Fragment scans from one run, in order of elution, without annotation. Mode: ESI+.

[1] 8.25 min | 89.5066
strong (>30%): 56.9651 55.9347 72.9372

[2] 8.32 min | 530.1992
strong (>30%): 56.9651
medium (5-30%): 443.1409 507.1833 190.9531 213.9693 484.1666 195.9585 172.9426 425.1307
weak (<5%): 444.1437

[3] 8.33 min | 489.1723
strong (>30%): 56.9651 443.1409
medium (5-30%): 190.9533 172.9427 425.1299 484.1671 213.9692 195.9587 407.1187 466.1568 444.1443

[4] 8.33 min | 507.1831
strong (>30%): 56.9651
medium (5-30%): 443.1406 507.1873 172.9429 484.1677 213.9693 72.9373 195.9588 190.9532
weak (<5%): 425.1297

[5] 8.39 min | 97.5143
strong (>30%): 56.9651
medium (5-30%): 55.9347 72.9371 90.9476

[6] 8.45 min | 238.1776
strong (>30%): 56.9651 238.1776 231.9951
medium (5-30%): 196.1695 233.9915 73.9911 180.0202 129.0808
weak (<5%): 63.9188

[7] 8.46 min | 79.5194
strong (>30%): 56.9651 53.0026
medium (5-30%): 63.9978
weak (<5%): 54.2103 68.3167 54.6293

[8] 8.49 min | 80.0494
strong (>30%): 56.9651 53.0026 80.0493
medium (5-30%): 55.0182

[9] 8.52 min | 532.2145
strong (>30%): 56.9651
medium (5-30%): 213.9688 190.9533 445.1562 195.9585 509.2008 172.9425 486.1823

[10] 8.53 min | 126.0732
strong (>30%): 56.9651 84.9596
medium (5-30%): 102.9702 120.9807 71.9519 93.0366

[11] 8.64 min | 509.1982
strong (>30%): 56.9651
medium (5-30%): 445.1566 72.9372 213.9687 509.2022 190.9530 195.9589 113.9640
weak (<5%): 172.9418 286.0194 307.7047 128.0398 51.9656 77.9615 65.0315

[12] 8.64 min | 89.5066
strong (>30%): 56.9651 55.9347 72.9371
weak (<5%): 57.9353

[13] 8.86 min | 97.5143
strong (>30%): 56.9651
medium (5-30%): 55.9347 72.9371 90.9477

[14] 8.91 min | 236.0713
strong (>30%): 56.9651 231.9946
medium (5-30%): 73.9913 236.0712
weak (<5%): 74.9756 180.0311 186.9784 106.1439 127.0817

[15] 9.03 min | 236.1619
strong (>30%): 56.9651 231.9951
medium (5-30%): 236.1626 73.9913
weak (<5%): 187.0282 196.1701 55.9348 159.0265

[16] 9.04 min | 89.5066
strong (>30%): 56.9651 55.9347 72.9372
weak (<5%): 79.8585 68.6269

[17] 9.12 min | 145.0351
strong (>30%): 62.9292 97.0076 121.9661 122.0191
medium (5-30%): 56.9651 84.9596 88.0756 91.9256 78.9971
weak (<5%): 99.0804 60.0447 91.9198 120.9809 99.0442 57.0703

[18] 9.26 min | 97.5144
strong (>30%): 56.9651
medium (5-30%): 55.9347 72.9371 90.9477

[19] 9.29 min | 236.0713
strong (>30%): 56.9650 231.9948
medium (5-30%): 73.9916 188.2214
weak (<5%): 234.0233

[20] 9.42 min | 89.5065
strong (>30%): 55.9347 56.9651 72.9372
medium (5-30%): 71.9404 57.9352
weak (<5%): 54.0530

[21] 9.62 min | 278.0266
strong (>30%): 56.9650 250.0055 231.9947
medium (5-30%): 236.0712 255.0111 73.9912 273.0214 251.0107

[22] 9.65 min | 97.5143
strong (>30%): 56.9651
medium (5-30%): 72.9371 55.9347

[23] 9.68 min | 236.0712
strong (>30%): 56.9651 231.9951
medium (5-30%): 91.9249 236.0706 73.9912 55.9347 203.8571 74.9755
weak (<5%): 66.0736 54.0284

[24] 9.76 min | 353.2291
strong (>30%): 353.2291
medium (5-30%): 184.0733
weak (<5%): 56.0498 62.9291 221.9249 98.9838 216.2288 71.9720 135.9596

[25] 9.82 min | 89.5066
strong (>30%): 56.9650 72.9371 55.9347
medium (5-30%): 57.9350
weak (<5%): 58.0306 69.0248

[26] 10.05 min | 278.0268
strong (>30%): 56.9650 250.0053 231.9950
medium (5-30%): 236.0716 255.0107 73.9914 273.0220
weak (<5%): 101.9320

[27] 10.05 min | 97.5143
strong (>30%): 56.9651
medium (5-30%): 55.9347 72.9370 90.9477

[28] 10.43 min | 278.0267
strong (>30%): 56.9650 250.0057 231.9948
medium (5-30%): 236.0730 255.0109 73.9913
weak (<5%): 213.9844

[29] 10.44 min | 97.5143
strong (>30%): 56.9651
medium (5-30%): 55.9347 72.9372 90.9476

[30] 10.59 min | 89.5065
strong (>30%): 56.9650 55.9347 72.9371
medium (5-30%): 87.0040 57.9351
weak (<5%): 73.9374 70.8872

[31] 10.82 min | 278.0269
strong (>30%): 56.9651 250.0057 231.9950
medium (5-30%): 255.0100 73.9914 236.0714

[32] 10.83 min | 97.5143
strong (>30%): 56.9651
medium (5-30%): 55.9347 72.9371 90.9477

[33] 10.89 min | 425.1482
strong (>30%): 425.1478
medium (5-30%): 86.0963 91.9234 56.9651 345.2092 341.9334 421.1147 154.9419 184.0744 231.1661 145.9915 167.2110

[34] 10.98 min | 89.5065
strong (>30%): 56.9651 55.9347 72.9371
medium (5-30%): 57.9351
weak (<5%): 59.0423

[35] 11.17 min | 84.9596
strong (>30%): 56.9651
medium (5-30%): 84.9596 71.9517 53.0025 64.9550

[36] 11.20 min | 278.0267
strong (>30%): 56.9651 250.0055 231.9949
medium (5-30%): 236.0726 255.0108 273.0223 73.9913
weak (<5%): 237.0737

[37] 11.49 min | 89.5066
strong (>30%): 55.9347 56.9651 72.9371
medium (5-30%): 57.9351 60.8963 53.9395 82.0661

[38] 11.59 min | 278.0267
strong (>30%): 56.9651 250.0059 231.9950
medium (5-30%): 236.0706 273.0219
weak (<5%): 255.0109 73.9913 91.9239 237.0745

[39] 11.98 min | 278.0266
strong (>30%): 56.9651 250.0056 231.9950
medium (5-30%): 236.0710 255.0105 273.0222
weak (<5%): 73.9912 232.9990 213.9846 251.0087

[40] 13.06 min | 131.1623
strong (>30%): 131.1622 56.9651 57.9351
medium (5-30%): 53.0025 55.9347 113.9640 57.0701 72.9372 115.9636 90.9473 62.9291 60.0517

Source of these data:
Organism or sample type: Homo sapiens
Acquired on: Q Exactive
Study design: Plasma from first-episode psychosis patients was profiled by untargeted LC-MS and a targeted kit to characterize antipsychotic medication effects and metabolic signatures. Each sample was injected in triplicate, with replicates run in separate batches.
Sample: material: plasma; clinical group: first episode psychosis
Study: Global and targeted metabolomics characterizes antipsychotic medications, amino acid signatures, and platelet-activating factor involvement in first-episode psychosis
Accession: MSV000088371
